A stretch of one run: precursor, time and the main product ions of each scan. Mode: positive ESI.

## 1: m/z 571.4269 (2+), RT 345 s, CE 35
133.0851 100
173.4553 65
173.4653 80
177.1110 28
221.1366 18
287.7979 18
297.3953 19
515.3019 17
563.4149 20
819.5917 16

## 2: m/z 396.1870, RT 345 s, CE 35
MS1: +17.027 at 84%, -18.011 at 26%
116.0575 16
123.1563 19
169.0966 24
190.7855 17
197.0910 33
204.9776 19
208.2143 19
254.1122 100

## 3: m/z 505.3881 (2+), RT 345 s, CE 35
133.0852 52
173.4541 23
173.4635 100
177.1118 19
241.5143 11
243.1514 12
362.2221 26
362.7223 14
456.5425 11
503.3022 11

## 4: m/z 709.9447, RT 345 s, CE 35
87.0441 28
89.0598 100
133.0863 71
155.0992 16
177.1125 38
191.0889 14
221.1394 14
407.2849 14
496.2681 20
664.4547 20

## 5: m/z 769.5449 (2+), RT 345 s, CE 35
133.0851 25
173.4606 100
177.1113 14
265.5829 8
287.5392 8
372.1014 8
738.8160 9
1048.6409 9
1250.9600 8
1422.5590 9

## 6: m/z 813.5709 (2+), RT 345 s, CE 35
173.4620 100
203.7771 7
243.9540 7
343.6734 9
409.4527 9
482.4727 10
496.8178 9
525.4804 10
813.5690 23
1044.4751 10

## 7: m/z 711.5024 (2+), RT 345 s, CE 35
133.0852 100
147.3300 31
147.3486 51
147.3588 41
147.3770 36
173.4571 42
173.4641 39
177.1119 32
445.1650 31
711.5067 33

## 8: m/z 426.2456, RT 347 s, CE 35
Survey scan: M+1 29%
67.0396 58
70.0647 100
73.9602 63
115.0860 84
218.0801 55
218.2420 56
230.9341 59
268.1287 59
288.2526 57
305.9932 59

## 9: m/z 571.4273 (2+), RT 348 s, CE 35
133.0853 88
173.4576 100
173.4667 28
177.1115 38
199.1251 13
221.1380 16
321.2823 12
368.8896 12
644.2919 13
697.4418 14

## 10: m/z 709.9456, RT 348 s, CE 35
87.0441 22
89.0599 100
133.0863 60
177.1120 24
353.1815 12
425.9184 13
496.2706 22
553.0781 13
608.3997 14
664.4575 13

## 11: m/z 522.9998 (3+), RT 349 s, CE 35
133.0853 100
162.9059 28
173.4567 77
173.4659 39
177.1115 67
221.1368 38
394.5101 28
407.7035 29
477.1667 30
1046.3206 35

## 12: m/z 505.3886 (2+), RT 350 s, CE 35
133.0853 100
147.3446 17
147.3547 21
147.3647 20
173.4596 35
177.1116 44
221.1376 30
362.2221 41
402.7951 18
526.3421 16

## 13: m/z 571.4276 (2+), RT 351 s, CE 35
117.0903 21
133.0852 100
173.4633 22
177.1114 55
221.1374 30
327.2001 18
437.2760 19
492.4300 16
563.4186 16
724.5015 14

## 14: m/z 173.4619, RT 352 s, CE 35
60.9134 58
70.0647 75
116.0700 100
134.0198 57

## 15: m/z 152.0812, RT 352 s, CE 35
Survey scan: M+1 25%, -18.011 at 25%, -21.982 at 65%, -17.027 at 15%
51.9833 6
56.0491 11
81.8806 6
83.0599 35
93.0443 18
110.0707 100
152.0812 8

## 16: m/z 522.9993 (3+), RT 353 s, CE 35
133.0852 65
173.4544 32
173.4638 100
177.1112 27
221.1376 31
250.2871 12
290.3747 12
299.2173 11
306.4078 11
716.9659 11

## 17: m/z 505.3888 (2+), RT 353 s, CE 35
133.0851 81
173.4590 100
177.1112 27
199.1244 16
221.1372 19
309.1905 14
362.2215 29
459.2768 15
503.3053 19
635.3820 18

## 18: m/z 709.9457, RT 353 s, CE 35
87.0440 25
89.0599 100
133.0862 56
177.1127 23
440.2082 11
459.6560 10
496.2704 15
552.3331 12
660.0338 10
664.4609 25

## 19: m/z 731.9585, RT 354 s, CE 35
87.0442 44
89.0598 100
96.9599 13
101.9251 12
133.0862 54
177.1127 25
237.0837 14
277.9250 11
280.8398 12
594.6863 12

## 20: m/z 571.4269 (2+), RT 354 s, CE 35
133.0852 50
173.4616 100
177.1114 22
214.9940 10
240.6300 9
243.2064 9
342.3458 10
483.9665 10
843.8524 11
1071.2135 12

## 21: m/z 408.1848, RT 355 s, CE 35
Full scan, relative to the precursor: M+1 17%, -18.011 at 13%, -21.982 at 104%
89.0591 3
195.1216 6
195.8409 2
215.9742 2
264.0955 4
267.1408 2
360.1635 2
363.1631 5
390.1753 3
408.1841 100

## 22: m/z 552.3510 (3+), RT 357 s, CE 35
173.4601 100
177.1113 100
199.1246 34
221.1375 62
243.1509 32
283.1739 24
309.1898 24
418.5635 27
535.4539 78
1231.0406 27

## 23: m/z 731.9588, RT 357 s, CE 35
87.0441 27
89.0599 100
121.1038 8
133.0862 63
163.0467 8
177.1125 35
221.1382 9
261.0431 8
545.5740 12
635.4103 10

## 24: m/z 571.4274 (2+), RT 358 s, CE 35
133.0852 100
147.3387 14
147.3477 17
147.3581 21
173.4646 17
177.1112 45
199.1245 13
221.1371 22
221.6395 13
415.5109 13

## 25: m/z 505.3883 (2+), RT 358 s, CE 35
133.0852 100
147.3597 18
147.3684 20
147.3778 20
173.4640 28
177.1109 41
221.1371 33
239.1469 18
362.7220 24
503.3011 20

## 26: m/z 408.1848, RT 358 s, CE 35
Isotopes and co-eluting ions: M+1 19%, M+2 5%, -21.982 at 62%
89.0592 3
107.0456 1
193.0573 1
195.1218 3
210.1205 2
251.9763 1
264.0948 5
363.1625 3
390.1738 2
408.1842 100

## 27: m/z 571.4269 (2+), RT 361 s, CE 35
133.0852 63
134.0881 12
173.4613 100
177.1111 28
182.9085 14
221.1374 21
252.3998 12
405.2885 13
461.3154 12
495.5057 14

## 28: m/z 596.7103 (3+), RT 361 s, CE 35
147.3478 53
147.3567 82
147.3656 56
147.3742 41
147.3829 39
173.4604 76
177.1108 56
579.4808 100
1019.2141 38
1294.0385 38

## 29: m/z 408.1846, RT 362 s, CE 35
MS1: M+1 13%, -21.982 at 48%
65.9757 2
67.0679 2
89.0592 4
133.0852 3
136.0907 2
195.1214 4
210.1201 2
264.0936 2
363.1630 3
408.1841 100

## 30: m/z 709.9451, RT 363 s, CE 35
87.0442 33
89.0598 100
102.0678 12
133.0862 85
177.1126 32
221.1385 18
314.1756 8
533.0282 8
617.0212 9
618.5570 9

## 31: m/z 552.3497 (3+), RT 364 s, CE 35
147.3554 41
147.3632 38
147.3728 37
173.4593 46
177.1114 68
199.1236 28
221.1376 31
535.4550 100
922.5249 28
1258.2332 31

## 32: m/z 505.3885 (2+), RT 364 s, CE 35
133.0852 77
173.4626 100
177.1113 24
221.1370 25
228.6637 13
503.3063 14
586.3570 15
591.3561 18
635.3796 15
943.4835 13

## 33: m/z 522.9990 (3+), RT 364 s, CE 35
133.0852 90
173.4568 100
173.4662 57
177.1115 34
199.2532 16
221.1372 26
271.8608 15
386.9962 17
697.4348 16
1291.8792 20

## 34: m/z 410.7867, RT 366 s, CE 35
74.0709 100
93.0102 55
98.9615 58
152.0871 69
198.1739 60
299.2137 64

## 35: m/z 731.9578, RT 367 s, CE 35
87.0442 25
89.0598 100
97.0682 9
102.0677 15
133.0863 56
177.1125 28
199.1255 14
437.0071 10
558.5053 10
592.6030 11

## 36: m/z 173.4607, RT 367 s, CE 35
54.5932 7
64.5589 7
86.0595 8
87.1380 7
90.7430 7
107.0503 6
110.3044 7
111.1886 8
121.4840 7
173.4618 100

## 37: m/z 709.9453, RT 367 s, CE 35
87.0441 22
89.0598 100
133.0862 62
170.9552 9
177.1126 23
455.1797 9
463.7450 10
599.6205 9
614.5618 9
664.4593 14

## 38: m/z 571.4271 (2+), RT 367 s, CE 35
133.0852 100
134.0883 16
173.4582 48
177.1115 36
199.1250 18
221.1375 32
249.4591 20
414.5465 16
477.9450 16
514.0906 18

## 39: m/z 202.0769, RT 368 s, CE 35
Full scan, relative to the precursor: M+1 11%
77.9347 3
86.0595 3
102.0908 5
202.0767 100

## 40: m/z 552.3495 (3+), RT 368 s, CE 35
147.3415 40
147.3498 42
147.3584 51
147.3673 37
147.3758 34
173.4577 71
177.1112 100
199.1243 61
535.4554 83
931.3471 34

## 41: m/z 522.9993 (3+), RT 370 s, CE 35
133.0851 100
173.4542 28
173.4632 73
177.1112 63
199.1241 14
221.1379 30
243.1500 19
290.2061 14
303.9317 14
1386.4547 18

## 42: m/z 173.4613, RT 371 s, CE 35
53.7427 17
54.1246 12
67.5186 12
72.5942 13
89.8052 15
90.8417 16
99.2543 14
125.9884 15
129.7483 15
173.4609 100

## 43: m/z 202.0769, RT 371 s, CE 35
62.0065 3
86.0596 3
131.0812 4
202.0768 100

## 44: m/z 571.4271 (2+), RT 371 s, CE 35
133.0852 100
147.3508 20
147.3609 26
147.3710 20
173.4579 24
177.1114 32
199.1245 19
221.1376 18
660.4866 16
792.6143 17

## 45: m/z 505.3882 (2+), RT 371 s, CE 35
133.0852 64
173.4612 100
177.1113 31
221.1370 30
362.2216 20
424.2027 13
547.3313 19
591.3569 13
635.3792 15
693.9351 12

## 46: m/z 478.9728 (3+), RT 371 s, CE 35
133.0853 50
173.4589 100
177.1119 17
221.1376 16
257.0644 14
353.4033 13
386.7817 14
519.4346 12
821.1876 13
1217.2787 15

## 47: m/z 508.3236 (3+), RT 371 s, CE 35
133.0852 100
147.3490 18
147.3581 28
147.3670 31
155.0986 22
173.4578 18
177.1113 67
221.1373 40
274.1661 19
491.4280 59

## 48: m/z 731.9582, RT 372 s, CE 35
87.0441 23
89.0598 100
110.1137 10
133.0861 64
145.1252 9
154.0634 9
177.1126 27
236.2451 11
302.0855 9
358.2770 9

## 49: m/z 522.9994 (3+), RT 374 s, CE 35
133.0853 69
173.4612 100
177.1114 44
199.6259 12
221.1378 29
251.6632 17
614.7604 12
668.6092 11
784.4857 16
885.5864 12

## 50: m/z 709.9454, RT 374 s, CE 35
87.0442 26
89.0598 100
113.0603 7
117.0913 9
133.0862 73
177.1128 45
221.1384 13
342.3458 6
369.6544 7
613.2872 6

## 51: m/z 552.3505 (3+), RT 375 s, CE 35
173.4621 100
177.1113 32
221.1376 15
273.7530 10
421.2962 10
444.9409 11
523.6575 11
535.4543 23
691.3188 14
901.2523 11

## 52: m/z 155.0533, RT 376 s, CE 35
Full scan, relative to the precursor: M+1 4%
56.0704 30
67.9545 31
73.0755 40
85.0755 100
112.0865 77
155.0534 92

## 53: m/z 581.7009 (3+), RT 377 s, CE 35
173.4585 100
173.4684 14
177.1112 33
199.1246 24
221.1375 31
444.5459 14
537.5320 19
793.0534 14
1128.1328 14
1158.4922 15

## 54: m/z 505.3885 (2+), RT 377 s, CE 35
131.0697 11
133.0851 61
173.4618 100
177.1113 22
185.2408 11
199.1247 17
223.1727 12
354.0008 12
456.1266 11
635.3838 14

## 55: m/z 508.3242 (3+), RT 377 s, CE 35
133.0850 100
147.3521 22
147.3613 29
173.4593 31
177.1113 66
221.1375 30
265.1634 30
491.4286 65
696.4377 21
1227.9017 22

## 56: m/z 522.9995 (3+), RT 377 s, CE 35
133.0852 78
173.4609 100
177.1113 25
199.1246 12
221.1372 27
339.2016 11
446.6000 11
561.6298 12
772.1479 12
778.8530 13

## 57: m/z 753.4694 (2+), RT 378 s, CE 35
133.0852 100
147.3520 26
147.3621 25
147.3709 15
173.4637 18
177.1115 37
221.1378 27
252.2381 14
753.4697 17
1476.2823 14

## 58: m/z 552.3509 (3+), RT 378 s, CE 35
173.4622 100
177.1113 28
199.1242 11
221.1371 17
283.1746 11
535.4552 33
679.4140 13
860.6414 11
934.8088 11
1474.3157 12

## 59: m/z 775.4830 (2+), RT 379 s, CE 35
131.0694 10
133.0852 39
173.4615 100
177.1115 25
179.3928 8
221.1374 14
366.9099 8
498.1877 8
802.0671 8
943.4799 8

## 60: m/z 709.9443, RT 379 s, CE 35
87.0442 33
89.0598 100
133.0862 87
177.1125 33
221.1384 20
455.6686 10
468.0416 10
553.6863 9
608.3972 10
664.4579 20

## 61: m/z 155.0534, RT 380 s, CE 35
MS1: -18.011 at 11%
63.9408 45
63.9981 46
73.0756 56
85.0755 43
149.1194 49
155.0531 100

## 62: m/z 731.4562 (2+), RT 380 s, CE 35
133.0852 100
173.4608 32
177.1114 52
199.1245 21
221.1373 28
243.1500 16
251.6640 15
287.6629 14
723.4388 21
1136.6982 20

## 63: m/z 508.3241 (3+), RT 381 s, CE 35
133.0852 100
173.4549 24
173.4642 65
177.1114 45
199.1245 20
221.1376 23
491.4288 42
739.0229 12
787.0272 12
1100.4840 14

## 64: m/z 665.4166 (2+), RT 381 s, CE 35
133.0853 91
173.4550 61
173.4650 100
177.1114 35
220.2215 16
221.1373 27
258.9509 15
424.1016 17
656.9065 17
774.6984 16

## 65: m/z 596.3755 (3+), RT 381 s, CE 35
173.4619 100
177.1113 28
456.2961 12
579.4798 23
610.7532 12
700.5424 12
1073.3602 12
1118.9971 14
1272.8052 13
1294.1243 13

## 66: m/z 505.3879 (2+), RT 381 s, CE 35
133.0853 100
147.3542 23
147.3651 20
173.4629 25
177.1112 45
221.1373 36
243.6522 16
362.2208 22
399.4035 17
503.3039 16

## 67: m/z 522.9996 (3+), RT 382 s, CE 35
133.0852 100
136.8507 17
173.4575 91
173.4666 34
177.1113 71
221.1374 39
223.9774 16
944.2878 18
1134.1666 16
1374.7825 18

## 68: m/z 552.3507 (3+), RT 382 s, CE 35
147.3565 44
155.0977 28
173.4606 35
177.1113 94
199.1243 37
221.1371 78
265.1629 26
353.2159 25
531.9200 26
535.4547 100

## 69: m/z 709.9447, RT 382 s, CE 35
87.0441 22
89.0598 100
133.0862 69
155.0985 7
177.1129 25
199.1255 9
221.1386 14
493.0310 7
571.6936 7
664.4600 18

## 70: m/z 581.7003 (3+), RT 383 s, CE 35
173.4615 100
177.1112 29
199.1241 19
221.1370 33
265.1631 11
282.2767 16
283.1732 13
339.1646 14
537.5335 26
813.7583 13

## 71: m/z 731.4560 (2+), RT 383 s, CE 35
133.0851 52
173.4600 100
177.1111 33
199.1247 9
221.1372 21
287.5497 7
312.4159 8
353.2153 10
523.8558 8
731.4586 12

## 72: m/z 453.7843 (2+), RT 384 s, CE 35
173.4613 100
308.8059 36
318.7914 28
336.8018 33
363.7889 49
381.8004 31
395.3621 18
426.7968 27
471.7942 28
489.8047 18

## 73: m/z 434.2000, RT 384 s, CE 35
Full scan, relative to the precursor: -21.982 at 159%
89.9547 3
92.9686 3
96.0866 3
236.1363 3
344.2683 3
389.1781 6
434.1996 100

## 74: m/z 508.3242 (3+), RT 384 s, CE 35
133.0852 100
147.3413 14
147.3608 18
173.4596 27
177.1112 32
199.1246 17
221.1374 24
491.4305 27
609.4023 14
1029.9095 14

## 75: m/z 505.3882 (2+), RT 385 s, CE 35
133.0852 35
173.4626 100
177.1112 17
221.1378 12
299.5633 8
362.2211 20
362.7226 11
471.5593 8
547.3345 10
654.3271 9

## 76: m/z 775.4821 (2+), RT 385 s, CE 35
133.0851 100
173.4563 49
173.4659 36
177.1113 45
199.1242 16
221.1368 25
231.8751 11
240.5571 11
244.5211 12
767.4724 15

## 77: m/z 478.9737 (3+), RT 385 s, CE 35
133.0852 100
147.3579 41
147.3678 23
173.4580 34
177.1114 49
199.1238 32
221.1367 28
238.0325 23
449.8862 22
985.6163 24

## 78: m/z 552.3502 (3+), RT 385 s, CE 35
155.0984 21
173.4546 25
173.4636 100
177.1112 65
199.1244 22
221.1373 40
243.1504 22
283.1735 22
535.4544 33
817.8380 17

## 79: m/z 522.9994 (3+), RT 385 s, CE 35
133.0852 70
173.4616 100
175.0958 11
177.1111 35
199.1247 9
221.1369 31
353.2158 11
364.0448 9
784.4985 12
1460.4281 11

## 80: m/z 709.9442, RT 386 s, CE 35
87.0442 26
89.0599 100
117.0910 7
131.0702 12
133.0863 72
177.1127 20
221.1388 10
496.2726 6
608.3964 7
664.4586 11

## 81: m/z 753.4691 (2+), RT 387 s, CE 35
133.0853 56
173.4538 21
173.4633 100
177.1113 23
221.1376 25
265.1637 9
478.1099 10
480.7431 12
673.9935 10
745.4584 12

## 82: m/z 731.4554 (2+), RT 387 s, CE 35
133.0852 100
173.4549 30
173.4641 100
177.1112 32
206.5136 15
221.1372 28
265.1614 15
710.5278 14
781.1661 14
856.6724 14

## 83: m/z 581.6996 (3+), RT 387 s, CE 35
147.3452 35
147.3532 51
147.3623 64
173.4636 54
177.1113 100
203.4316 35
221.1373 62
282.2775 56
537.5320 57
814.2464 33

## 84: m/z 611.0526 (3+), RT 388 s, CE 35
147.3380 48
147.3463 50
147.3553 66
147.3641 66
173.4578 53
177.1113 94
199.1246 53
221.1373 100
243.1509 45
566.5655 50

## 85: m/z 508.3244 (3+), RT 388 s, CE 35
133.0852 100
173.4558 93
173.4655 97
177.1113 66
199.1239 31
221.1381 32
299.8616 19
491.4268 26
1037.3094 20
1098.3676 18

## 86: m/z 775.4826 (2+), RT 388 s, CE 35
133.0852 100
147.3369 14
147.3461 17
147.3548 20
147.3647 21
173.4587 27
177.1111 58
199.1245 17
221.1373 24
767.4688 21

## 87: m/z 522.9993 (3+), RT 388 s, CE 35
133.0852 100
173.4552 43
173.4648 63
175.0957 17
177.1112 48
199.1244 16
221.1377 35
228.1327 24
243.1505 17
591.3556 15

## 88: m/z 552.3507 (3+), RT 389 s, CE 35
147.3460 34
147.3547 41
147.3634 47
147.3712 25
173.4623 37
177.1113 100
221.1372 91
265.1640 27
309.1895 26
535.4553 67

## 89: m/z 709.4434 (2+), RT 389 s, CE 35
133.0852 100
173.4553 37
173.4648 57
177.1114 31
199.1240 14
221.1372 29
496.2672 20
552.3287 14
664.4545 18
709.4480 18

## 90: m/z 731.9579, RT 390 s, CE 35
87.0442 29
89.0598 100
132.9233 6
133.0861 56
177.1124 21
199.1249 15
221.1389 11
261.7616 8

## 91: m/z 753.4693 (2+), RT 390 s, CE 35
133.0852 100
147.3459 17
147.3556 29
147.3637 20
147.3739 16
173.4579 21
177.1112 43
221.1375 21
265.1631 15
1093.6625 16

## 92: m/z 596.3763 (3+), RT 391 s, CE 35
173.4465 14
173.4557 68
173.4647 100
177.1113 54
199.1232 15
221.1375 40
456.2433 20
479.5358 15
579.4813 41
916.5620 15

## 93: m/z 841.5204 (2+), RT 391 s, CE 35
173.4613 100
177.1112 73
199.1243 29
229.3596 29
582.5831 31
728.4953 31
841.5211 34
882.3245 29
1009.3071 28
1263.6510 29

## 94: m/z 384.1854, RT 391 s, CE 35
70.0648 100
80.9413 44
87.0241 45
117.0903 59
118.8815 45
197.0688 44

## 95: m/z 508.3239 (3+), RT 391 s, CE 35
133.0852 100
155.0985 11
173.4550 25
173.4642 61
177.1114 38
199.1247 12
221.1375 28
253.6308 10
282.0399 10
491.4297 31

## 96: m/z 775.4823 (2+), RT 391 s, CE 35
133.0852 71
173.4574 100
173.4666 33
177.1111 44
221.1373 19
291.1892 13
792.6725 14
873.0020 12
1046.5055 13
1101.4628 13

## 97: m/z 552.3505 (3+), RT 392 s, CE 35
147.3560 44
147.3656 43
173.4627 47
177.1111 91
184.0730 52
199.1242 39
221.1378 81
265.1638 41
535.4541 100
1249.6893 42

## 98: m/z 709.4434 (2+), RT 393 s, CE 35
133.0852 100
173.4574 17
173.4641 20
177.1114 54
221.1373 19
439.2023 14
608.3930 15
664.4547 39
859.5294 16
1047.5175 17

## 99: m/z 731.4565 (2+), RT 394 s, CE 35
133.0851 69
173.4511 13
173.4598 100
177.1113 31
199.1246 14
221.1375 25
283.1734 10
494.5361 10
597.5223 10
741.1541 10

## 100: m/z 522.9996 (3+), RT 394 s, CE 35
133.0851 58
173.4612 100
177.1112 31
199.1244 13
221.1372 30
228.1340 11
390.7586 9
416.9151 10
931.0023 9
1279.8177 10

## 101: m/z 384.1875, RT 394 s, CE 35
100.6904 26
104.6158 29
104.6708 29
111.8392 32
117.0904 48
166.2974 30
173.4634 100
184.0722 40
330.8663 27

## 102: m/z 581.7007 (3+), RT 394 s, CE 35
173.4570 66
177.1109 100
221.1372 92
265.1638 41
282.2775 65
299.3041 43
304.9451 39
309.1888 39
537.5329 66
1649.8358 42

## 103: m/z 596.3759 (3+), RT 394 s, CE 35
147.3522 31
147.3598 36
147.3695 25
147.3776 25
173.4573 29
173.4650 31
177.1111 100
199.1236 24
221.1372 59
579.4809 39

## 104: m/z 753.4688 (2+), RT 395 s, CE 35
131.0695 8
133.0851 82
173.4611 100
177.1112 26
199.1240 9
221.1373 18
251.6630 9
721.0381 8
880.9045 9
987.5731 8

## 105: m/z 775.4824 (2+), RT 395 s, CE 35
133.0851 100
173.4578 57
173.4669 19
177.1115 29
199.1242 14
221.1375 25
229.6501 11
265.1629 13
449.7023 12
646.5695 12

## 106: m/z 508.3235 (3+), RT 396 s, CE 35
133.0852 100
173.4552 20
173.4641 29
177.1112 38
221.1372 19
243.1504 17
286.4033 12
491.4289 23
871.0081 15
1057.7522 12

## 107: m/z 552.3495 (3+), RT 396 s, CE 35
147.3536 54
147.3626 45
173.4610 62
177.1111 100
184.0724 54
221.1369 60
241.7638 42
243.1506 48
478.8251 52
535.4536 63

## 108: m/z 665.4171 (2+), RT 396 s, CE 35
133.0852 100
173.4556 51
173.4653 56
177.1113 51
199.1241 12
221.1372 25
421.3742 10
567.8649 9
620.3262 12
773.2709 11

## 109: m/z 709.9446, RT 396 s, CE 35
87.0442 28
89.0598 100
131.0702 7
133.0862 59
177.1125 18
199.1258 11
221.1383 12
496.2705 7
608.3962 7
664.4594 8

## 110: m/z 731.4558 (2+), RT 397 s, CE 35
133.0851 100
147.3573 27
147.3672 26
173.4575 18
173.4650 24
177.1109 28
221.1377 33
303.5923 16
366.9463 16
988.9841 16

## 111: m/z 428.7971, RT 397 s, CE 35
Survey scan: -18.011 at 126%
67.9184 45
70.0648 100
127.0600 51
153.1607 44
208.0826 42
249.8837 44
292.1583 52
373.2889 43
375.4117 40
379.2985 44

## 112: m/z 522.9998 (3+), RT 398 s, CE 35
133.0852 100
173.4574 77
173.4671 21
177.1113 52
199.1246 19
221.1373 40
469.6329 14
964.8633 14
964.9810 13
1108.8004 15

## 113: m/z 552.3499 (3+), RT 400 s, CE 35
147.3463 39
147.3555 53
147.3637 40
147.3720 31
173.4584 34
177.1114 100
184.0731 25
221.1377 33
535.4547 71
1268.6261 25

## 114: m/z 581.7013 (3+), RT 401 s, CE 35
173.4638 54
177.1111 90
221.1368 83
282.2783 92
478.1075 40
537.5332 100
858.4228 42
881.8177 39
1274.0961 40
1548.9786 41

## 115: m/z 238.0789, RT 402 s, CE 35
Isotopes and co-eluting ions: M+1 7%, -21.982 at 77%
173.4579 1
238.0788 100

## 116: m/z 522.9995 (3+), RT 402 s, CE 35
133.0852 100
173.4590 89
177.1112 58
221.1374 45
243.1502 28
309.1902 21
337.0246 18
643.4000 22
1203.0721 18
1257.9315 18

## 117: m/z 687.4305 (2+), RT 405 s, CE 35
133.0853 100
147.3399 17
147.3605 30
147.3704 17
147.3790 22
173.4573 20
173.4647 17
177.1115 36
221.1369 34
796.5718 18

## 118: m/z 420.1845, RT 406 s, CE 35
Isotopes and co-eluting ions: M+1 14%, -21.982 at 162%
67.0355 2
81.0719 2
90.9415 3
180.8122 2
222.1200 8
293.1373 2
361.1475 11
420.1844 100

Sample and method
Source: Homo sapiens
Acquired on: Obitrap ID-X Tribrid
Material: tibial bone
Clinical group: deceased body donor
Time: 2-10 days (fresh, pre-placement)
Method: HILIC, positive ESI, metabolomics
Decomposition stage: Fresh
Project: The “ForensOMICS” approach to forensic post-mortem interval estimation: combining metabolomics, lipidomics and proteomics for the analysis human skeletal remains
